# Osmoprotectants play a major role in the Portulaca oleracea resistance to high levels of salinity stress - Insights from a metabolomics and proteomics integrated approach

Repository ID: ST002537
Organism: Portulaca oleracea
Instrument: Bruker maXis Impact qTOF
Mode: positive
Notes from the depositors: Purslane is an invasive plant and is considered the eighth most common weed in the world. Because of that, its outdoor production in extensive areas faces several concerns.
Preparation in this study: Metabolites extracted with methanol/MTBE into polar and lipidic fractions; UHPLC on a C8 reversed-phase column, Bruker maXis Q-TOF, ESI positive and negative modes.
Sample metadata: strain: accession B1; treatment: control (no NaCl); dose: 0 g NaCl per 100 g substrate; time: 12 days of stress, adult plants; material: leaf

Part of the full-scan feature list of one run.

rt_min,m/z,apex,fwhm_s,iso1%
17.75,367.115,1.2e3,81,-
17.75,925.751,8.3e2,2,-
17.76,790.747,1.3e3,10,55
17.76,700.846,1.0e3,38,-
17.76,395.369,1.5e3,16,-
17.76,664.465,9.8e2,24,-
17.76,399.391,9.5e2,6,-
17.76,777.902,8.7e2,4,-
17.77,676.610,1.2e3,16,-
17.77,811.676,1.1e3,14,-
17.77,832.729,1.1e3,12,-
17.77,797.918,9.3e2,5,-
17.77,739.207,9.2e2,4,-
17.78,505.858,9.8e2,5,-
17.79,810.082,9.2e2,12,-
17.79,545.511,8.9e2,15,-
17.80,711.550,2.1e3,11,-
17.80,914.820,9.6e2,17,-
17.80,812.681,8.7e2,6,-
17.80,509.849,8.3e2,3,-
17.81,811.797,1.6e3,13,41
17.81,998.917,1.1e3,20,-
17.81,1521.979,8.6e2,22,-
17.81,831.724,1.8e3,11,-
17.81,815.749,1.4e3,13,-
17.81,867.624,9.5e2,16,-
17.81,696.581,8.8e2,15,-
17.82,712.554,1.3e3,18,-
17.82,695.577,1.2e3,19,-
17.82,758.555,8.7e2,9,-
17.83,816.932,1.2e3,11,-
17.83,839.103,9.8e2,11,-
17.83,300.896,9.7e2,10,-
17.83,470.336,8.5e2,10,-
17.84,690.622,2.0e3,15,-
17.84,526.433,8.8e2,10,-
17.85,809.582,1.1e3,37,-
17.85,361.029,1.0e3,29,-
17.85,731.614,8.6e2,16,-
17.86,675.607,1.6e3,26,-
17.86,623.034,1.1e3,39,-
17.86,915.823,1.0e3,12,-
17.86,752.040,8.8e2,11,-
17.86,388.256,9.2e2,4,-
17.86,368.427,8.6e2,15,-
17.88,691.583,1.4e3,39,-
17.88,297.243,1.2e3,39,-
17.88,780.560,1.1e3,35,-
17.88,505.855,1.0e3,6,-
17.88,378.902,9.5e2,3,-
17.89,960.899,1.4e3,28,-
17.89,836.773,1.2e3,20,-
17.90,925.666,1.0e3,31,80
17.90,482.408,1.2e3,29,-
17.90,835.722,9.3e2,9,-
17.91,290.182,9.0e2,8,-
17.92,356.910,1.0e3,38,-
17.92,810.760,9.5e2,16,-
17.92,846.758,8.7e2,18,-
17.92,1012.728,8.1e2,3,-
17.93,513.844,1.0e3,5,-
17.94,693.653,1.2e3,11,-
17.94,905.835,1.1e3,7,-
17.94,1100.291,9.2e2,4,-
17.95,896.645,1.2e3,24,-
17.95,855.632,1.2e3,16,-
17.95,810.084,1.1e3,7,-
17.95,688.700,9.1e2,11,-
17.95,868.125,9.0e2,35,-
17.95,461.364,1.2e3,152,-
17.95,797.583,1.1e3,22,-
17.96,961.903,1.2e3,22,-
17.97,300.895,1.3e3,16,-
17.97,709.630,1.2e3,9,-
17.97,845.753,1.2e3,21,-
17.97,415.431,1.1e3,11,-
17.97,720.195,9.2e2,10,101
17.97,654.335,9.0e2,24,-
17.97,657.599,8.4e2,4,-
17.98,926.758,1.2e3,16,-
17.98,781.062,1.0e3,12,-
17.98,433.333,8.2e2,8,-
17.99,358.370,1.8e3,12,-
17.99,641.624,9.1e2,5,-
17.99,458.262,8.9e2,9,-
18.00,825.828,1.4e3,24,-
18.00,973.766,1.6e3,8,-
18.00,954.842,9.6e2,11,-
18.01,758.888,1.2e3,28,-
18.01,778.236,9.4e2,8,-
18.01,874.971,9.3e2,6,-
18.01,739.541,8.5e2,3,87
18.02,438.380,1.1e3,7,-
18.02,700.513,9.8e2,6,-
18.02,666.714,9.5e2,10,-
18.02,897.145,9.1e2,24,-
18.02,829.782,9.0e2,21,-
18.02,855.745,8.9e2,9,-
18.03,953.840,1.7e3,11,-
18.03,834.716,1.2e3,10,-
